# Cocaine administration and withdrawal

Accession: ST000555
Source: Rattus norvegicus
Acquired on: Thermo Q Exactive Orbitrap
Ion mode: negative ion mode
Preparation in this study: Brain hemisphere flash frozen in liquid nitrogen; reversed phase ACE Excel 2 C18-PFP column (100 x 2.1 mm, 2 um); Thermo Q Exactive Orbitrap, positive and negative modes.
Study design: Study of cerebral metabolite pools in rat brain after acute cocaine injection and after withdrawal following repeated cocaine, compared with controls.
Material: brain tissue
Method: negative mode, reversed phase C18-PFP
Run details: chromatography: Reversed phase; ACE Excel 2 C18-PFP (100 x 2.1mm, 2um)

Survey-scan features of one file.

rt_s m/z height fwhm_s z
38 810.9 2.2e4 3 -
38 434.0 2.2e4 2 -
38 557.0 2.2e4 3 -
38 544.9 2.2e4 4 -
38 687.9 2.1e4 5 -
38 273.1 2.0e4 2 -
38 904.1 2.0e4 2 -
38 944.9 2.0e4 4 -
38 969.2 2.0e4 2 -
38 635.9 1.9e4 3 -
38 198.0 1.9e4 2 -
38 684.9 1.9e4 2 -
38 725.9 1.9e4 5 -
38 580.0 1.9e4 4 -
38 895.1 1.8e4 5 -
38 247.1 1.8e4 1 -
38 666.0 1.8e4 5 -
38 533.0 1.7e4 4 -
38 952.6 1.7e4 4 -
38 660.1 1.6e4 2 -
38 592.0 1.6e4 2 -
38 776.9 1.5e4 2 -
38 294.0 1.4e4 2 -
38 573.7 1.4e4 3 -
38 568.9 1.2e4 2 -
39 439.0 3.6e4 3 1
39 352.0 3.3e4 3 -
39 488.8 3.2e4 3 -
39 400.0 3.2e4 4 -
39 472.8 3.2e4 3 -
39 312.1 3.1e4 5 -
39 289.0 3.0e4 4 -
39 818.8 2.9e4 3 -
39 688.9 2.9e4 4 1
39 626.5 2.8e4 3 -
39 686.0 2.7e4 2 -
39 525.9 2.7e4 4 -
39 726.9 2.7e4 4 1
39 747.8 2.6e4 4 -
39 772.7 2.6e4 2 1
39 765.8 2.6e4 5 -
39 929.8 2.6e4 3 -
39 901.6 2.5e4 4 -
39 961.0 2.5e4 3 -
39 453.9 2.4e4 3 -
39 939.8 2.4e4 4 -
39 861.7 2.4e4 3 -
39 492.8 2.4e4 3 -
39 445.0 2.4e4 4 -
39 613.9 2.3e4 3 -
39 597.9 2.3e4 4 -
39 867.3 2.3e4 5 -
39 666.9 2.3e4 4 -
39 419.0 2.3e4 2 -
39 500.2 2.2e4 3 -
39 704.8 2.2e4 7 1
39 782.0 2.2e4 3 -
39 872.0 2.1e4 4 1
39 290.1 2.1e4 2 -
39 728.9 2.1e4 4 -
39 569.9 2.1e4 4 -
39 879.5 2.0e4 2 -
39 770.9 2.0e4 2 -
39 723.0 2.0e4 2 -
39 949.9 2.0e4 4 -
39 717.6 2.0e4 6 -
39 668.5 1.9e4 3 -
39 695.0 1.9e4 4 1
39 452.0 1.9e4 4 -
39 806.8 1.9e4 6 -
39 735.9 1.8e4 4 -
39 916.9 1.8e4 3 -
39 485.0 1.8e4 2 -
39 932.8 1.8e4 4 -
39 699.2 1.8e4 2 -
39 583.9 1.8e4 6 -
39 920.1 1.8e4 3 -
39 651.7 1.8e4 4 -
39 786.0 1.7e4 4 -
39 794.9 1.7e4 3 -
39 478.9 1.7e4 4 -
39 460.9 1.6e4 4 -
39 876.9 1.6e4 6 -
39 635.0 1.6e4 5 -
39 908.9 1.6e4 3 -
39 741.9 1.6e4 4 -
39 723.8 1.5e4 2 -
39 856.6 1.5e4 4 -
39 934.8 1.5e4 6 1
39 645.9 1.4e4 4 -
39 595.7 1.4e4 4 -
39 632.8 1.3e4 2 -
39 738.9 1.2e4 5 -
39 995.1 3.2e4 4 -
39 457.9 3.2e4 3 -
39 398.1 2.9e4 3 -
39 442.0 2.9e4 3 -
39 588.9 2.8e4 4 -
39 429.8 2.8e4 3 -
39 774.9 2.7e4 5 -
39 317.2 2.7e4 4 -
39 269.1 2.7e4 3 -
39 370.0 2.6e4 4 -
39 945.7 2.6e4 2 -
39 423.0 2.6e4 4 -
39 539.9 2.5e4 4 -
39 828.9 2.5e4 3 -
39 825.0 2.5e4 3 -
39 577.0 2.5e4 4 -
39 590.0 2.4e4 3 -
39 638.0 2.4e4 4 -
39 682.0 2.4e4 5 -
39 413.9 2.4e4 3 -
39 416.2 2.3e4 2 -
39 756.0 2.3e4 2 -
39 370.9 2.3e4 4 -
39 985.9 2.2e4 4 1
39 918.3 2.2e4 3 1
39 953.8 2.2e4 3 -
39 860.5 2.2e4 4 -
39 535.0 2.2e4 4 -
39 495.0 2.2e4 2 -
39 428.9 2.1e4 4 -
39 223.0 2.1e4 4 -
39 630.0 2.1e4 5 -
39 489.9 2.1e4 2 -
39 971.8 2.0e4 6 1
39 947.4 2.0e4 4 -
39 721.9 2.0e4 4 -
39 593.7 2.0e4 4 -
39 623.0 1.9e4 4 -
39 524.2 1.9e4 4 -
39 853.5 1.9e4 3 -
39 843.4 1.9e4 3 -
39 496.9 1.8e4 3 -
39 408.0 1.8e4 3 -
39 743.8 1.8e4 3 -
39 884.4 1.8e4 3 -
39 893.7 1.8e4 3 -
39 640.0 1.7e4 4 -
39 557.9 1.7e4 4 -
39 467.9 1.7e4 4 -
39 571.8 1.6e4 4 -
39 592.8 1.6e4 4 -
39 265.1 1.6e4 5 -
39 830.8 1.6e4 2 -
39 199.0 1.6e4 3 -
39 200.1 1.5e4 5 -
39 697.3 1.5e4 4 -
39 694.0 1.5e4 2 -
39 926.0 1.5e4 4 -
39 647.8 1.4e4 4 -
39 677.8 1.4e4 3 -
39 493.9 1.3e4 3 -
40 252.0 3.7e4 3 -
40 432.0 3.7e4 3 -
40 382.0 3.5e4 5 -
40 504.0 3.4e4 3 -
40 885.6 2.9e4 2 -
40 157.1 2.8e4 2 -
40 437.0 2.8e4 3 -
40 217.1 2.8e4 3 -
40 828.1 2.5e4 4 -
40 966.9 2.5e4 2 1
40 458.7 2.5e4 2 -
40 598.9 2.4e4 3 -
40 858.4 2.4e4 3 -
40 836.1 2.3e4 5 -
40 913.7 2.3e4 4 -
40 435.2 2.2e4 4 -
40 955.6 2.2e4 4 -
40 687.0 2.2e4 5 -
40 639.0 2.2e4 5 -
40 857.3 2.1e4 4 -
40 749.1 2.1e4 3 -
40 962.8 2.0e4 4 -
40 837.9 2.0e4 3 -
40 752.6 1.9e4 2 -
40 877.8 1.9e4 4 -
40 910.0 1.8e4 5 1
40 834.2 1.8e4 3 1
40 745.8 1.8e4 3 -
40 536.9 1.7e4 5 -
40 415.1 1.7e4 4 -
40 957.3 1.7e4 3 -
40 845.9 1.7e4 6 -
40 770.0 1.6e4 2 -
40 620.3 1.5e4 3 -
40 534.0 1.5e4 5 -
40 612.0 1.5e4 4 -
40 554.0 1.5e4 4 -
40 601.0 1.5e4 2 -
40 739.7 1.4e4 5 -
40 915.7 1.3e4 4 -
40 270.1 3.6e4 3 -
40 149.1 3.5e4 3 -
40 363.0 3.4e4 5 -
40 614.9 3.3e4 4 -
40 760.0 3.1e4 4 -
40 310.1 2.9e4 3 -
